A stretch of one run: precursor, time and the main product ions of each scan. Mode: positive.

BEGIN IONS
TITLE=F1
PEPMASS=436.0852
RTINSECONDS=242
177.055 100
425.039 70
407.029 42
333.060 40
145.028 36
410.017 25
426.041 17
318.040 11
389.021 10
178.056 9
408.032 8
287.041 8
117.033 7
149.060 7
END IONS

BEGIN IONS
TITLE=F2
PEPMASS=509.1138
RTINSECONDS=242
347.076 100
348.078 23
332.050 13
177.055 7
333.060 6
297.039 6
407.022 6
349.085 5
377.061 5
331.044 5
203.020 4
436.082 4
END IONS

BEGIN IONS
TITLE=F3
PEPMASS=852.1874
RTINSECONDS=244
177.053 100
523.143 91
333.061 24
524.141 18
436.088 13
686.158 13
325.065 10
353.055 10
339.108 9
178.059 8
521.095 8
848.941 7
395.061 7
127.038 7
END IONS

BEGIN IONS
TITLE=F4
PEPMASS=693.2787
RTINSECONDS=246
319.129 100
301.116 56
204.065 47
506.192 44
320.130 31
357.146 29
166.087 27
337.138 22
538.214 21
325.118 19
138.090 14
259.108 13
507.192 12
488.178 11
END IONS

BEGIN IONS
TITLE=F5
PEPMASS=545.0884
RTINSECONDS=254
347.076 100
439.054 49
421.044 22
369.059 21
348.082 19
332.056 10
331.046 8
463.049 7
440.061 6
424.025 6
314.043 6
422.045 4
370.065 4
441.057 4
END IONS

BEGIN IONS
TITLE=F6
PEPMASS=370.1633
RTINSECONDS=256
204.065 100
208.097 99
172.040 62
166.085 58
138.055 29
205.068 18
226.107 18
122.061 15
209.099 12
167.092 9
180.099 9
110.062 8
140.070 7
160.038 7
END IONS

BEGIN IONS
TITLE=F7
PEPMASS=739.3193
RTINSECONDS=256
226.107 100
204.066 49
208.097 46
357.145 21
227.111 17
325.117 16
166.086 11
209.101 7
319.128 6
205.069 6
358.147 5
326.122 4
347.161 4
301.117 4
END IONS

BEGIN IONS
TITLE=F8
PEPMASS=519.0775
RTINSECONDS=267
343.045 100
344.049 23
347.077 12
516.283 9
345.051 4
END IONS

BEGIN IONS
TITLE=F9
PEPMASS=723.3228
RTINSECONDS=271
534.223 100
566.250 91
535.229 41
567.255 37
536.226 12
166.087 11
627.250 8
506.192 8
488.180 7
381.140 6
568.256 6
369.145 5
474.168 5
325.119 5
END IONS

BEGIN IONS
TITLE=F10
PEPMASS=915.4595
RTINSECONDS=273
397.311 100
415.321 51
398.314 31
416.324 15
379.299 8
145.049 5
141.019 5
285.184 5
399.321 4
559.366 3
END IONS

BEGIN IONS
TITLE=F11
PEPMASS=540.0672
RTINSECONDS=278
345.060 100
437.039 57
419.030 27
330.037 20
346.063 18
367.042 11
438.042 11
401.020 7
331.040 6
461.041 5
422.017 5
420.026 5
383.008 5
521.089 4
END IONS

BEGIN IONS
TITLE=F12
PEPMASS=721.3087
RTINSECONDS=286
564.234 100
565.241 95
566.247 34
582.245 23
536.203 22
532.208 20
472.151 20
351.098 17
383.125 17
166.086 13
657.251 13
504.177 12
533.212 11
625.230 10
END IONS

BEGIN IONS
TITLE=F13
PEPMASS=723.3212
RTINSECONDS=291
196.097 100
319.131 33
490.165 30
150.089 26
214.108 23
522.182 20
476.184 17
508.208 15
523.189 15
565.232 12
286.095 11
371.119 11
540.195 11
339.097 10
END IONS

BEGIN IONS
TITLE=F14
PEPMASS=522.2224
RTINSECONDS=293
345.060 100
150.091 37
353.112 17
346.066 13
330.036 12
309.123 11
490.194 11
325.116 11
172.040 9
347.073 9
341.110 7
204.064 6
151.094 6
335.099 6
END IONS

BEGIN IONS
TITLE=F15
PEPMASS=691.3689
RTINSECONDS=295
425.304 100
285.185 69
305.113 49
287.103 37
426.313 32
387.155 31
407.293 24
443.316 17
286.187 17
267.177 11
288.109 11
408.302 10
269.087 10
306.118 9
END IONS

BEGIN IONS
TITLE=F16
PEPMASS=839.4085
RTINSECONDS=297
397.311 100
398.314 36
379.299 13
415.320 11
416.323 5
285.185 5
399.318 4
380.304 4
395.298 3
145.051 3
END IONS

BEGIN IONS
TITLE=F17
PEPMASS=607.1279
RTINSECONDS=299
359.076 100
360.077 13
345.062 11
344.053 8
337.110 5
285.185 5
145.052 5
END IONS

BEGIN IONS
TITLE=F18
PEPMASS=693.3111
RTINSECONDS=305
504.211 100
536.239 51
505.215 41
347.076 36
333.145 33
367.129 29
537.247 23
355.125 14
474.169 13
301.118 13
506.219 12
260.062 12
303.132 12
327.137 12
END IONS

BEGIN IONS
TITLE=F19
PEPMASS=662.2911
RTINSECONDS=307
474.167 100
611.251 57
303.135 35
309.123 31
204.065 28
475.170 26
504.216 22
612.255 22
285.124 19
506.190 17
569.239 16
415.150 13
150.092 12
462.167 12
END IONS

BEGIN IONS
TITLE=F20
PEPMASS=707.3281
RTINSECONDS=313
518.227 100
550.255 67
519.232 42
655.280 39
150.092 30
347.160 26
361.093 23
551.258 19
472.152 19
609.230 15
656.281 14
381.145 13
490.195 12
309.122 10
END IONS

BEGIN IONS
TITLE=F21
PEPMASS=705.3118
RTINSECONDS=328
548.238 100
549.245 99
472.153 39
351.096 33
516.214 30
550.248 29
520.209 28
383.124 22
566.250 16
473.155 15
641.256 15
517.221 14
150.094 11
521.213 11
END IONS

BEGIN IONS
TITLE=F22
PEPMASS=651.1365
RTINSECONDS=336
329.066 100
330.069 22
230.058 12
337.102 10
147.046 6
231.064 4
314.037 4
259.060 3
END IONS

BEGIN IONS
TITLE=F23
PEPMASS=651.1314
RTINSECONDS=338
329.065 100
330.072 22
337.104 21
230.060 12
147.043 7
347.078 5
338.105 4
331.073 4
314.036 4
231.063 3
651.138 3
END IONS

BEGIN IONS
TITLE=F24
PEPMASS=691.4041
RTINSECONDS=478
691.405 100
519.290 11
413.176 10
520.295 5
184.073 5
109.101 4
END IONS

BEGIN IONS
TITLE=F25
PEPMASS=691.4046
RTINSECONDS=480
691.403 100
413.182 14
519.300 13
376.249 10
184.073 9
467.368 6
547.403 6
437.146 5
468.378 5
414.197 5
155.106 5
529.353 5
313.270 5
END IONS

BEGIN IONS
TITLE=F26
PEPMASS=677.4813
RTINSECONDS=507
677.481 100
184.073 62
185.079 4
124.999 3
END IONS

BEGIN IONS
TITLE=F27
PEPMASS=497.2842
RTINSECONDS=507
494.566 100
497.288 50
495.568 46
441.214 3
END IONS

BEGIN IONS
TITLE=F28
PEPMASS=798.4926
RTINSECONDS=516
277.180 100
611.431 94
657.473 51
612.436 45
658.479 25
278.184 18
249.184 13
320.222 12
613.438 11
752.449 10
137.061 10
798.491 9
351.217 9
304.263 8
END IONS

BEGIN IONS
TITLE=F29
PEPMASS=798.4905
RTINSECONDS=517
277.179 100
611.430 91
657.472 54
612.434 45
658.475 24
249.185 17
184.073 17
278.184 16
320.221 14
304.263 13
613.439 12
752.451 12
137.061 11
295.190 9
END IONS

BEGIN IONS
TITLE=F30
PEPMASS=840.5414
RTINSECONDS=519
184.073 100
840.538 27
185.076 6
577.522 3
END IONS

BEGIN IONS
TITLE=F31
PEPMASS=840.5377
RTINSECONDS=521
184.074 100
840.536 22
837.590 9
577.519 7
838.595 5
185.075 4
578.534 3
END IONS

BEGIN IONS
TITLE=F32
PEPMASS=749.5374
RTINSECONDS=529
749.540 100
577.519 43
578.522 17
605.553 13
195.002 7
184.073 7
613.446 6
335.259 5
239.238 4
575.508 4
277.180 4
579.522 3
606.552 3
121.100 3
END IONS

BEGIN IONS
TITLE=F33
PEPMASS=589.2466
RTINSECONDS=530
533.255 100
534.257 19
589.245 17
460.227 11
505.225 10
461.230 7
564.237 7
565.277 7
447.218 6
492.252 5
462.238 4
561.248 4
459.218 3
END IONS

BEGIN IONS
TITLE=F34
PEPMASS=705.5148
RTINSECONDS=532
705.511 100
576.510 33
577.513 9
575.503 5
239.238 4
263.235 3
264.237 2
314.276 2
240.248 2
149.135 2
END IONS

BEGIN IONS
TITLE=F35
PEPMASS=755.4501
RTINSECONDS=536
184.073 100
277.180 15
611.429 15
612.435 7
137.058 4
249.186 3
END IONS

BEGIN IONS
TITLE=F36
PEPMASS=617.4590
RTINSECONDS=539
617.460 100
540.004 43
477.989 20
558.017 17
393.970 10
475.995 10
455.988 10
413.976 6
331.951 4
415.974 4
539.239 4
269.936 3
351.960 3
221.151 3
END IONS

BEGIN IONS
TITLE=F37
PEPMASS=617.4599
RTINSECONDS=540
617.460 100
540.007 83
477.990 30
558.017 25
393.971 20
475.992 18
455.986 16
415.975 13
413.975 10
331.955 8
289.945 7
351.959 6
457.984 5
287.950 5
END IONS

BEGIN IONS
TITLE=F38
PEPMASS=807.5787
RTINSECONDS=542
807.580 100
184.074 27
749.511 2
804.529 2
335.262 2
336.264 1
577.516 1
END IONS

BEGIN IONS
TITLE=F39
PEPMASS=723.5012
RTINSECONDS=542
551.504 100
552.505 53
148.997 45
723.496 43
597.480 33
599.500 33
575.507 22
598.483 16
239.236 14
721.477 10
601.511 10
720.535 10
576.511 10
263.236 9
END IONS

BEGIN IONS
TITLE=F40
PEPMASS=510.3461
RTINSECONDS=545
510.346 100
508.581 62
333.193 5
END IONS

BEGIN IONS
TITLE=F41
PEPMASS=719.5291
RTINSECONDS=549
719.528 100
575.502 5
551.507 4
148.997 3
597.494 2
576.511 1
95.085 1
239.236 1
313.274 1
658.268 1
598.495 1
552.500 1
659.299 1
443.253 1
END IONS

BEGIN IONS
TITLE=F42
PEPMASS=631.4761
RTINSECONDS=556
631.475 100
575.266 23
576.270 5
607.299 2
547.266 2
589.249 1
475.223 1
END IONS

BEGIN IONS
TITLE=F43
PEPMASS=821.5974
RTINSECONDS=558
821.596 100
184.074 34
818.550 8
819.557 5
683.526 3
347.259 2
185.075 2
END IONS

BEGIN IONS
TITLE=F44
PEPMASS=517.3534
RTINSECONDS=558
517.354 100
377.192 4
289.163 3
END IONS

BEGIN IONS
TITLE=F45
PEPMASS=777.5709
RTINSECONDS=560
777.569 100
184.074 9
589.447 1
146.982 1
277.181 1
774.590 1
590.446 1
775.607 1
635.496 1
185.074 1
295.193 1
END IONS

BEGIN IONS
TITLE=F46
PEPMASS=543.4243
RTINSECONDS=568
543.423 100
543.299 1
END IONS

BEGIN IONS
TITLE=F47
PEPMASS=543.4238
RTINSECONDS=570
543.422 100
377.212 7
END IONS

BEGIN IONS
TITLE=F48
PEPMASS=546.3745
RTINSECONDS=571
546.375 100
543.422 11
544.423 5
494.001 3
333.189 3
END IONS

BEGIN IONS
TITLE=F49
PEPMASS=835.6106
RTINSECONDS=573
835.612 100
575.506 6
577.523 4
576.511 3
578.524 2
184.074 1
313.270 1
337.277 1
239.236 1
END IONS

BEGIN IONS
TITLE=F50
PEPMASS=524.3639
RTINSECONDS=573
524.361 100
522.597 37
333.194 4
289.161 4
522.411 3
433.247 3
345.073 3
270.311 3
END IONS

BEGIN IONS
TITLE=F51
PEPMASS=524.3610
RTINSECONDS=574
524.360 100
522.597 27
381.331 4
433.244 2
333.192 2
347.076 2
377.212 2
521.588 2
END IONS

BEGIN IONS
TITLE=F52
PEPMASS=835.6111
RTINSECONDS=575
835.612 100
575.504 10
577.518 8
576.504 4
578.519 3
184.071 3
833.618 1
239.230 1
599.437 1
END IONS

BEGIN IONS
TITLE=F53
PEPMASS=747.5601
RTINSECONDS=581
747.559 100
605.550 6
577.519 4
744.474 3
606.555 2
195.002 2
184.075 1
578.529 1
148.998 1
745.477 1
621.483 1
308.298 1
END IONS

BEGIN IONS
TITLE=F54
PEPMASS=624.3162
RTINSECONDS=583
621.308 100
622.311 50
561.287 23
562.290 10
622.028 6
593.278 4
END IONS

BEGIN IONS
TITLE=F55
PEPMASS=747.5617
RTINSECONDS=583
747.559 100
605.548 18
577.520 10
184.073 6
606.552 5
578.523 3
195.005 3
607.552 2
265.253 2
744.476 1
621.306 1
745.476 1
603.532 1
148.998 1
END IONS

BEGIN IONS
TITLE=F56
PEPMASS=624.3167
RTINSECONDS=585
621.308 100
622.029 62
622.311 49
561.287 24
562.290 10
540.006 5
593.277 4
END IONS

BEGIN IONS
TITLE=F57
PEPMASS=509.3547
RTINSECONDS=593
509.355 100
507.327 5
184.071 4
270.308 3
END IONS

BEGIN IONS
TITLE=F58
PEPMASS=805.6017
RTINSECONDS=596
805.602 100
184.073 8
146.980 6
500.314 5
802.523 5
619.461 3
801.522 2
743.455 2
618.459 2
625.513 2
742.450 2
749.513 1
803.537 1
501.315 1
END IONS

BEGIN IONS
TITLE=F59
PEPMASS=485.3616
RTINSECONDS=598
485.361 100
483.342 2
END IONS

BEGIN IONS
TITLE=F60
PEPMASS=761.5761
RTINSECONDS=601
184.073 100
761.575 69
575.505 5
185.077 5
758.020 5
END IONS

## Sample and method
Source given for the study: food metagenome
Mass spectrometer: maXis
Sample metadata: material: Spinach_raw; setting: solid material, frozen; method: C18 reverse phase UHPLC, ESI positive, Bruker maXis impact HD; food category: food_source_plant; extract: ethanol-water (19:1)
Data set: GFOP - Food - Beverage - Data set 1
